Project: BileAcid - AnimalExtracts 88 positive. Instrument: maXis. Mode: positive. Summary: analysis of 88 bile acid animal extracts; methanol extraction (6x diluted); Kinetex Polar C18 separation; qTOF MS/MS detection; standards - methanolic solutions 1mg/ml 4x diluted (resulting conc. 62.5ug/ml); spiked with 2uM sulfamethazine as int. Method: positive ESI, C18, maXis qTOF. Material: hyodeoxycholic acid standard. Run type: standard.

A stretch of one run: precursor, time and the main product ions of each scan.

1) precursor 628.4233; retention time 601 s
strong (>30%): 572.3753 625.5389 626.5392
medium (5-30%): 211.0273 249.0744 251.0576 277.0741 279.0800 282.0671 291.0936 311.0826 311.2518 313.0749 317.1028 320.0894 322.0712 325.0901 336.1213 353.1249 459.2455 488.2684 529.3217 530.3384 531.3261 544.3427 545.3647 571.3596 573.3794 574.3668 585.3740 586.3766 587.4008 588.3995 589.4082 605.4067 607.4080

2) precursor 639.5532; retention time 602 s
strong (>30%): 639.5531
weak (<5%): 110.0614 194.1678 283.2685 284.2784 347.1620 565.4897 583.2584 637.4189

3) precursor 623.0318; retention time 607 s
strong (>30%): 477.9891 540.0076 558.0168 623.0321
medium (5-30%): 287.9515 289.9419 290.9277 331.9539 351.9589 373.9669 393.9691 413.9787 415.9733 455.9872 457.9821 475.9926 541.0079
weak (<5%): 291.9376 292.9207 309.9489 311.9478 333.9514 352.9463 353.9589 391.9752 395.9644 478.9840 559.0191

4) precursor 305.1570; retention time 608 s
strong (>30%): 305.1566
medium (5-30%): 105.0732 212.2350 216.9054 220.1195 235.8866 244.9056 252.8963 253.9077

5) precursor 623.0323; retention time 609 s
strong (>30%): 477.9879 540.0066 558.0166 623.0311
medium (5-30%): 289.9430 331.9547 351.9582 393.9724 413.9758 415.9731 455.9886 457.9838 475.9946 541.0137 621.4206
weak (<5%): 245.9354 269.9352 287.9443 290.9254 333.9481 395.9671 478.9830 559.0170

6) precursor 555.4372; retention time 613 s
strong (>30%): 555.4404
medium (5-30%): 117.9619 297.2979 552.5037 553.5073
weak (<5%): 109.1040 111.1178 124.0879 242.0944 383.3257

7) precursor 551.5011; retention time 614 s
strong (>30%): 551.4995
medium (5-30%): 133.9756 282.2761 296.2965
weak (<5%): 106.9699 148.0461 221.1358 238.1213 240.9626 281.3148 297.2890 344.9918 348.1826 387.0154

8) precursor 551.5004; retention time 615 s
strong (>30%): 551.5009
medium (5-30%): 282.2819
weak (<5%): 115.9639 175.0249 296.2934 297.2946 298.3340 330.0179 355.2838 454.9650 549.4154

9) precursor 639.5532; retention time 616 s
strong (>30%): 639.5513
medium (5-30%): 115.9650 139.1508 320.9946 369.2977 395.1024 418.9796 553.2508 598.0349 636.1575 637.5419

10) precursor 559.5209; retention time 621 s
strong (>30%): 559.5180
weak (<5%): 182.8739 222.9749 274.1277 429.3351

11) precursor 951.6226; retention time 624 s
strong (>30%): 951.6271
medium (5-30%): 317.1523 374.2142
weak (<5%): 297.1270 318.1540 346.1852 347.2609 569.0162

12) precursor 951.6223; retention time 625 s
strong (>30%): 951.6242
medium (5-30%): 317.1554 318.1577 373.2181 374.2086
weak (<5%): 107.9687 117.0945 251.0790 285.8145 345.1910 426.9926 499.1938 876.6154

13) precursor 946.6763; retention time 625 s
strong (>30%): 317.1540 373.2161
medium (5-30%): 289.1217 317.1035 318.1546 319.1590 340.9720 345.1852 374.2225 375.2236 429.2781 502.9512
weak (<5%): 346.1736 383.2018

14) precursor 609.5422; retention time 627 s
strong (>30%): 609.5408
medium (5-30%): 137.9665 162.9093 184.8902 212.9348 221.1133 250.1660 257.1642 299.0626 354.1116 401.0670 524.0348 570.9837

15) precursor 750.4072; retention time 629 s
strong (>30%): 709.3804 710.3847 711.3804
medium (5-30%): 712.3838

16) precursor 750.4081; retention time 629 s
strong (>30%): 709.3795 710.3804 711.3824
medium (5-30%): 712.3809
weak (<5%): 695.3578 713.3990 750.4045

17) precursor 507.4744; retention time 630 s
strong (>30%): 507.4751
medium (5-30%): 505.3341
weak (<5%): 178.0338 189.0051 193.0265 325.2716 350.8374 438.2741 441.9632

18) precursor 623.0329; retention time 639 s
strong (>30%): 477.9908 540.0070 558.0161 623.0316
medium (5-30%): 269.9354 287.9469 289.9449 329.9576 331.9551 351.9594 353.9592 373.9632 393.9706 413.9769 415.9745 416.9597 455.9871 457.9841 475.9904 541.0073 559.0240
weak (<5%): 125.9903 247.9275 248.9789 291.9379 311.9456 352.9575 395.9636 414.9655 433.9886 478.9910 602.0299 621.4109

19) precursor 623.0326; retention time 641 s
strong (>30%): 477.9905 540.0071 558.0186 623.0309
medium (5-30%): 269.9375 289.9456 291.9432 331.9530 353.9529 371.9657 373.9639 393.9688 413.9786 415.9746 455.9875 457.9808 475.9928 541.0115 559.0137 621.4183
weak (<5%): 204.9742 206.9707 287.9463 290.9303 309.9543 311.9487 333.9510 351.9608 352.9395 369.9711 395.9742 416.9587 476.9971 479.0000 620.4429

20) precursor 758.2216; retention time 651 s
strong (>30%): 167.0559 225.0424 239.0949 299.0607 300.0608 359.0296 415.0363
medium (5-30%): 165.0756 168.0570 169.0524 221.0851 223.0583 240.0950 241.0952 281.0532 283.0312 285.0191 301.0603 303.0179 344.9715 355.0709 356.0700 357.0591 360.0273 361.0305 373.0821 416.0345 417.0309 429.0853 430.0861 431.0812 433.0453 503.1088 505.1013
weak (<5%): 374.0859 485.3553

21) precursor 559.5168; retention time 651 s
strong (>30%): 559.5169
medium (5-30%): 115.9647 147.0919 226.9635 269.0017
weak (<5%): 258.0506 517.9944

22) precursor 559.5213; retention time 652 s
strong (>30%): 559.5190
weak (<5%): 518.2578

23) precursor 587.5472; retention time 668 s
strong (>30%): 587.5478
weak (<5%): 142.9406 175.9544 191.0327 191.1080 195.0768 271.0117 460.9917 527.4091 585.2753

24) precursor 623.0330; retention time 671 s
strong (>30%): 393.9698 477.9901 540.0097 623.0322
medium (5-30%): 247.9376 269.9366 287.9478 289.9481 292.9183 311.9487 329.9601 331.9608 333.9517 351.9651 352.9494 353.9526 413.9738 415.9754 455.9878 457.9878 475.9948 478.9919 541.0103 558.0199 559.0160 621.4338
weak (<5%): 125.9950 135.0071 168.0034 274.9273 309.9518 349.9739 373.9604 414.9798 416.9698 602.0189

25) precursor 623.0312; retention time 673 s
strong (>30%): 540.0108 558.0164 623.0309
medium (5-30%): 182.9771 246.9118 269.9372 289.9479 291.9343 331.9573 351.9622 353.9527 391.9650 393.9706 411.9828 413.9786 415.9752 455.9876 475.9911 477.9907 520.0014 541.0135 621.4246
weak (<5%): 97.9980 226.9562 239.1341 245.9324 248.9805 290.0029 373.9631 395.9608 398.9738 416.9526 458.0018 478.9862 495.9934 538.0143

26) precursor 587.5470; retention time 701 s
strong (>30%): 587.5494
medium (5-30%): 135.9763 163.0674 175.0372 231.0577 585.4384 585.5314

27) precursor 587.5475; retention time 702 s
strong (>30%): 587.5479
medium (5-30%): 133.9746
weak (<5%): 157.0266 187.9813 195.0638

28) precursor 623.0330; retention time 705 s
strong (>30%): 477.9872 540.0053 558.0173 623.0303
medium (5-30%): 168.0020 185.9476 206.9679 269.9424 289.9452 291.9373 308.9409 329.9548 331.9499 349.9618 351.9646 352.9334 371.9610 373.9597 393.9732 395.9574 413.9736 414.9797 415.9758 455.9834 457.9655 457.9949 475.9897 541.0112 559.0100 619.4342 620.4403 621.4266
weak (<5%): 245.9339 264.9322 290.9312 372.9404

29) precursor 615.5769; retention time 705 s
strong (>30%): 615.5833
weak (<5%): 204.0014 251.0502 315.0850 318.0747 544.9841

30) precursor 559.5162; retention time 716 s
strong (>30%): 559.5215
medium (5-30%): 177.9932 201.0401 229.1086 557.4373
weak (<5%): 241.0477 285.0277 406.2347
